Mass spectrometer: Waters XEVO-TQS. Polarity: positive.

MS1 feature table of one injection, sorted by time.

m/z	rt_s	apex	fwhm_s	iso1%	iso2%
56.129	368	6.1e6	43	-	-
362.227	368	5.4e6	29	-	-
363.187	368	5.4e6	22	-	-
280.395	368	5.4e6	59	-	-
362.867	368	5.3e6	29	-	-
362.483	368	5.2e6	10	-	-
251.579	368	4.9e6	37	-	-
344.363	368	4.7e6	20	-	-
363.123	368	4.6e6	31	-	-
360.754	370	3.0e7	24	-	-
360.690	370	2.5e7	27	-	-
360.626	370	2.4e7	27	-	-
342.954	370	2.3e7	14	-	-
360.498	370	2.2e7	24	-	-
343.082	370	2.0e7	14	-	-
342.826	370	2.0e7	14	-	-
342.762	370	2.0e7	14	-	-
359.346	370	2.0e7	27	-	-
343.146	370	2.0e7	14	-	-
342.698	370	1.9e7	14	-	-
345.195	370	1.2e7	14	-	-
360.114	370	1.1e7	27	-	-
361.523	370	1.0e7	14	-	-
360.178	370	9.7e6	24	-	-
344.555	370	9.6e6	10	-	-
344.939	370	9.1e6	14	-	-
344.683	370	9.1e6	12	-	-
321.055	370	8.6e6	20	-	-
361.843	370	6.5e6	37	-	-
344.491	370	6.3e6	22	-	-
361.779	370	5.4e6	37	-	-
116.074	372	4.9e7	6	-	-
115.946	372	4.5e7	6	-	-
116.138	372	4.4e7	6	-	-
116.010	372	4.2e7	6	-	-
115.818	372	4.2e7	6	-	-
116.266	372	4.2e7	6	-	-
115.882	372	4.1e7	6	-	-
116.202	372	4.1e7	6	-	-
115.754	372	3.8e7	6	-	-
115.626	372	3.3e7	6	-	-
116.330	372	2.8e7	6	-	-
326.882	374	8.4e7	10	-	-
327.010	374	8.2e7	16	-	-
326.946	374	8.1e7	14	-	-
326.818	374	7.7e7	16	-	-
327.074	374	7.7e7	16	-	-
327.138	374	7.4e7	16	-	-
326.690	374	7.3e7	16	-	-
326.754	374	7.2e7	12	-	-
327.202	374	7.1e7	16	-	-
327.266	374	6.9e7	16	-	-
480.230	374	6.3e7	10	-	-
326.626	374	6.1e7	16	-	-
329.059	374	5.5e7	12	-	-
328.995	374	5.5e7	12	-	-
327.330	374	5.5e7	16	-	-
328.931	374	5.5e7	12	-	-
326.562	374	5.1e7	16	-	-
329.123	374	4.9e7	14	-	-
328.867	374	4.8e7	16	-	-
328.803	374	4.8e7	12	-	-
328.739	374	4.5e7	12	-	-
329.251	374	4.4e7	14	-	-
329.187	374	4.4e7	14	-	-
328.675	374	4.2e7	16	-	-
326.498	374	4.1e7	12	-	-
329.315	374	3.8e7	16	-	-
327.394	374	3.7e7	16	-	-
328.611	374	3.6e7	16	-	-
329.379	374	3.4e7	12	-	-
655.847	376	1.0e8	6	-	-
657.640	376	9.2e7	6	-	-
657.704	376	7.7e7	6	-	-
657.768	376	7.2e7	10	-	-
657.832	376	5.3e7	10	-	-
357.041	376	2.6e7	12	-	-
356.976	376	2.2e7	14	-	-
357.233	376	2.2e7	14	-	-
790.227	378	1.0e8	8	-	-
834.337	378	1.0e8	8	-	-
831.904	378	1.0e8	8	-	-
558.084	378	9.9e7	6	-	-
745.861	378	9.7e7	8	-	-
536.188	378	9.5e7	6	-	-
699.830	378	9.4e7	8	-	-
745.925	378	9.2e7	8	-	-
701.751	378	9.1e7	8	-	-
425.295	378	8.7e7	14	-	-
601.428	378	8.4e7	6	-	-
601.620	378	8.2e7	6	-	-
425.423	378	8.1e7	8	-	-
425.487	378	8.0e7	8	-	-
425.231	378	8.0e7	14	-	-
425.551	378	8.0e7	12	-	-
425.359	378	7.3e7	12	-	-
425.103	378	7.1e7	14	-	-
701.815	378	6.9e7	10	-	-
425.167	378	6.8e7	14	-	-
701.879	378	6.7e7	8	-	-
